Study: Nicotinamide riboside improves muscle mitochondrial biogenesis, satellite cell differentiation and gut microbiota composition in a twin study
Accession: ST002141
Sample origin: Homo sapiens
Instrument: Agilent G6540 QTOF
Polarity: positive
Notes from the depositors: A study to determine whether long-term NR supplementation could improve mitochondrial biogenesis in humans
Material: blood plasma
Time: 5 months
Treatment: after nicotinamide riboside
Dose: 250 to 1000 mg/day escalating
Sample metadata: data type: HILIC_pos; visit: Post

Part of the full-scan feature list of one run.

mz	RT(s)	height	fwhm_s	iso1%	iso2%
157.170	169	5.5e2	10	-	-
410.345	169	5.2e2	15	-	-
484.404	169	4.8e2	26	-	-
251.186	169	4.5e2	7	-	-
62.929	169	4.2e2	9	-	-
364.341	169	1.7e3	108	-	-
311.314	169	1.1e3	100	-	-
625.520	169	6.8e2	7	-	-
391.343	169	5.8e2	12	-	-
274.016	169	4.9e2	17	-	-
172.097	169	3.9e2	8	-	-
909.544	170	1.6e3	5	49	-
158.117	170	1.6e3	3	-	-
428.382	170	8.1e2	11	-	-
627.534	170	2.3e3	6	55	-
363.310	170	6.9e2	26	-	-
195.148	170	5.4e2	23	-	-
931.525	170	5.0e2	5	-	-
173.128	170	4.7e2	10	-	-
887.562	170	4.3e2	5	74	-
213.142	170	3.9e2	7	-	-
315.264	171	4.9e2	4	-	-
309.296	171	4.1e2	9	-	-
129.102	172	1.0e3	8	-	-
193.142	172	6.4e2	7	-	-
396.357	172	5.0e2	6	-	-
208.134	172	4.7e2	7	-	-
522.352	172	4.0e2	9	-	-
199.130	172	7.4e2	13	-	-
347.316	172	6.6e2	7	-	-
391.288	172	5.0e2	6	-	-
155.117	172	4.4e2	7	-	-
180.102	173	5.9e2	6	-	-
659.511	173	4.9e2	37	-	-
237.233	173	3.8e2	7	-	-
181.134	173	8.1e2	4	-	-
322.285	173	7.8e2	20	-	-
266.222	174	9.2e2	2	-	-
541.449	174	7.1e2	23	-	-
542.425	174	5.0e2	10	-	-
255.207	174	4.4e2	9	-	-
212.144	175	1.4e3	16	-	-
226.180	175	6.2e2	4	-	-
195.185	175	5.1e2	24	-	-
623.502	175	5.0e2	5	-	-
158.964	175	7.8e2	5	-	-
382.378	175	6.7e2	41	-	-
166.088	175	5.9e2	5	-	-
251.154	175	5.1e2	10	-	-
119.089	175	5.0e2	27	-	-
746.566	175	4.1e2	8	-	-
312.159	176	4.6e2	6	-	-
265.118	176	4.1e2	11	-	-
194.118	177	2.1e3	87	-	-
145.134	177	8.5e2	5	-	-
300.202	177	7.1e2	12	-	-
628.498	177	6.9e2	22	-	-
111.091	177	6.3e2	10	-	-
153.065	177	3.8e2	7	-	-
599.503	177	1.1e3	4	-	-
707.490	177	7.2e2	80	-	-
222.109	177	5.8e2	7	-	-
198.159	177	4.7e2	10	-	-
105.042	177	4.2e2	12	-	-
105.954	178	1.7e3	70	-	-
226.159	178	1.3e3	33	-	-
336.318	178	7.7e2	7	-	-
565.565	178	6.7e2	14	-	-
90.935	178	6.0e2	23	-	-
153.138	178	4.7e2	12	-	-
166.085	178	4.6e2	4	-	-
881.514	178	4.6e2	5	-	-
280.237	178	4.3e2	16	-	-
675.675	178	4.2e2	15	-	-
746.557	178	4.1e2	10	-	-
136.051	179	4.0e2	18	-	-
672.522	180	4.6e2	3	-	-
157.169	180	4.5e2	10	-	-
336.312	180	1.1e3	5	-	-
237.231	180	5.4e2	12	-	-
483.408	181	1.4e3	101	-	-
364.307	181	5.7e2	14	-	-
174.123	181	3.8e2	11	-	-
199.126	181	7.0e2	4	-	-
257.222	181	6.4e2	15	-	-
428.382	181	5.8e2	18	-	-
679.510	181	4.9e2	29	-	-
710.207	181	4.5e2	19	-	-
325.199	181	3.9e2	10	-	-
231.170	182	6.9e2	7	-	-
454.373	182	5.1e2	16	-	-
139.049	182	5.0e2	11	-	-
359.122	183	6.2e2	24	-	-
282.278	183	6.0e2	16	-	-
180.102	183	5.4e2	6	-	-
182.103	183	5.0e2	2	-	-
187.058	183	1.2e3	6	-	-
702.535	183	5.8e2	18	39	-
195.185	183	5.5e2	15	-	-
119.089	183	5.4e2	12	-	-
